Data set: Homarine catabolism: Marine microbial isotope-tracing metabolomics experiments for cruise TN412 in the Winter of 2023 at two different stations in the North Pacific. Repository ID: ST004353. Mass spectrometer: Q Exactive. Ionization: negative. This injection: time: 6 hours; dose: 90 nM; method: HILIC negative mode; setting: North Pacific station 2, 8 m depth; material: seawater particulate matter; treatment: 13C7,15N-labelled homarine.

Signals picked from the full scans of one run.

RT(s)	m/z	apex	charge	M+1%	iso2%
1488	782.073	2.7e5	-	-	-
1488	556.807	2.7e5	-	-	-
1489	158.008	2.6e5	-	-	-
1489	668.784	2.5e5	-	-	-
1489	146.979	2.2e5	-	-	-
1489	293.920	1.7e5	-	-	-
1490	747.789	4.3e5	-	-	-
1490	402.884	4.3e5	-	-	-
1490	724.772	4.2e5	-	-	-
1490	602.305	4.1e5	-	-	-
1490	860.381	3.9e5	-	-	-
1490	730.785	3.5e5	-	-	-
1490	833.744	3.4e5	-	-	-
1490	381.880	3.0e5	-	-	-
1490	243.919	2.6e5	-	-	-
1490	720.768	2.0e5	-	-	-
1490	719.096	4.4e5	-	-	-
1490	727.781	4.4e5	-	-	-
1490	769.771	4.1e5	-	-	-
1490	754.753	3.6e5	-	-	-
1490	845.725	3.2e5	-	-	-
1490	507.335	2.3e5	-	-	-
1491	758.753	4.3e5	-	-	-
1491	473.860	4.0e5	-	-	-
1491	803.071	2.7e5	-	-	-
1491	760.090	2.5e5	-	-	-
1491	803.404	2.0e5	-	-	-
1493	761.252	2.6e5	-	-	-
1495	159.067	2.5e5	-	-	-
1495	87.008	2.2e5	-	-	-
1495	313.918	2.0e5	-	-	-
1495	126.019	1.4e5	-	-	-
1497	121.029	1.8e5	-	-	-
